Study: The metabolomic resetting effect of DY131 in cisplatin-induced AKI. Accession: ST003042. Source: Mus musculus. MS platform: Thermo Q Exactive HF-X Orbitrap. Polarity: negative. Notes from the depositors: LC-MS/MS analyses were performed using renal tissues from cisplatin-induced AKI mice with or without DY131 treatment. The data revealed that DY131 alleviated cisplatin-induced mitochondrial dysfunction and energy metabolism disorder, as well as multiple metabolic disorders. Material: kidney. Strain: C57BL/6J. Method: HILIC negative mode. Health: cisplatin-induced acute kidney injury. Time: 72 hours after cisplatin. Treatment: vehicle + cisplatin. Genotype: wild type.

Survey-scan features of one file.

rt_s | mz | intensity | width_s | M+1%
175 | 153.029 | 2.9e5 | 7 | -
175 | 94.029 | 2.6e5 | 6 | -
175 | 114.018 | 2.4e5 | 47 | -
175 | 417.078 | 2.3e5 | 5 | -
175 | 108.044 | 1.7e5 | 5 | -
175 | 448.135 | 1.4e5 | 5 | -
175 | 355.089 | 1.2e5 | 5 | -
175 | 347.072 | 1.2e5 | 5 | -
175 | 378.116 | 1.1e5 | 4 | -
175 | 434.086 | 1.1e5 | 4 | -
175 | 174.991 | 9.3e4 | 6 | -
175 | 1008.591 | 6.1e4 | 4 | -
175 | 158.060 | 5.5e4 | 12 | -
175 | 71.013 | 4.9e4 | 10 | -
176 | 124.039 | 2.9e5 | 6 | -
176 | 182.045 | 2.6e5 | 5 | -
176 | 465.098 | 1.6e5 | 5 | -
176 | 444.198 | 1.5e5 | 5 | -
176 | 147.029 | 1.4e5 | 11 | -
176 | 164.034 | 1.2e5 | 5 | -
176 | 783.517 | 1.2e5 | 13 | -
176 | 469.100 | 9.9e4 | 11 | -
176 | 126.018 | 9.5e4 | 11 | -
176 | 161.045 | 9.1e4 | 17 | -
177 | 128.034 | 2.2e5 | 21 | -
177 | 410.087 | 1.9e5 | 7 | -
177 | 232.986 | 1.8e5 | 7 | -
177 | 100.003 | 1.7e5 | 23 | -
177 | 85.028 | 1.6e5 | 13 | -
177 | 401.050 | 1.2e5 | 5 | -
177 | 765.506 | 1.1e5 | 9 | -
177 | 592.363 | 9.8e4 | 15 | -
177 | 156.000 | 5.2e4 | 4 | -
177 | 339.199 | 4.6e4 | 9 | -
178 | 121.028 | 2.6e5 | 5 | -
178 | 179.037 | 9.5e4 | 47 | -
178 | 78.958 | 6.2e4 | 5 | -
178 | 80.964 | 6.0e4 | 7 | -
179 | 149.995 | 2.4e5 | 8 | -
179 | 737.993 | 5.5e4 | 4 | -
180 | 509.288 | 3.0e5 | 6 | -
180 | 192.958 | 3.0e5 | 5 | -
180 | 296.186 | 2.9e5 | 4 | -
180 | 288.054 | 1.4e5 | 5 | -
180 | 194.954 | 8.5e4 | 5 | -
181 | 284.088 | 1.9e5 | 4 | -
181 | 794.545 | 1.7e5 | 8 | 44
181 | 820.559 | 1.2e5 | 11 | -
181 | 770.530 | 9.9e4 | 10 | -
182 | 450.206 | 2.3e5 | 4 | -
182 | 241.011 | 1.5e5 | 10 | -
182 | 191.978 | 8.8e4 | 14 | -
183 | 337.123 | 2.7e5 | 5 | -
184 | 266.089 | 2.3e5 | 8 | -
185 | 178.017 | 2.5e5 | 14 | -
185 | 96.921 | 2.0e5 | 11 | -
185 | 191.019 | 1.6e5 | 19 | -
185 | 124.006 | 1.0e5 | 6 | -
186 | 259.022 | 2.6e5 | 10 | -
186 | 329.085 | 2.5e5 | 7 | -
186 | 106.980 | 2.4e5 | 7 | -
186 | 327.180 | 2.1e5 | 18 | -
186 | 199.037 | 2.0e5 | 10 | -
187 | 210.982 | 1.8e5 | 12 | -
187 | 201.034 | 1.7e5 | 8 | -
187 | 826.549 | 7.1e4 | 9 | -
188 | 123.901 | 1.6e5 | 12 | -
189 | 206.048 | 2.5e5 | 4 | -
189 | 131.070 | 1.8e5 | 4 | -
189 | 159.040 | 7.2e4 | 6 | -
190 | 132.867 | 2.2e5 | 15 | -
190 | 362.073 | 2.0e5 | 5 | -
190 | 151.039 | 6.9e4 | 4 | -
190 | 250.976 | 5.6e4 | 5 | -
190 | 369.155 | 5.5e4 | 4 | -
190 | 695.333 | 4.9e4 | 3 | -
190 | 261.019 | 4.4e4 | 7 | -
190 | 407.989 | 3.2e4 | 5 | -
191 | 193.978 | 2.9e5 | 6 | -
191 | 89.968 | 2.2e5 | 5 | -
191 | 70.945 | 1.9e5 | 6 | -
191 | 134.864 | 1.5e5 | 5 | -
191 | 361.202 | 1.2e5 | 6 | -
191 | 838.006 | 1.0e5 | 5 | 65
191 | 329.482 | 9.4e4 | 5 | -
191 | 836.005 | 5.7e4 | 5 | -
191 | 409.985 | 4.8e4 | 4 | -
191 | 331.479 | 4.3e4 | 4 | -
191 | 354.985 | 4.2e4 | 4 | -
192 | 125.945 | 1.8e5 | 5 | -
192 | 72.942 | 1.4e5 | 6 | -
192 | 462.989 | 6.0e4 | 5 | -
192 | 328.483 | 5.9e4 | 4 | -
192 | 837.338 | 5.2e4 | 4 | -
192 | 836.675 | 4.6e4 | 4 | -
193 | 236.092 | 2.3e5 | 6 | -
193 | 144.969 | 2.3e5 | 4 | -
193 | 945.008 | 4.6e4 | 5 | -
193 | 164.996 | 1.8e5 | 7 | -
193 | 145.991 | 1.4e5 | 4 | -
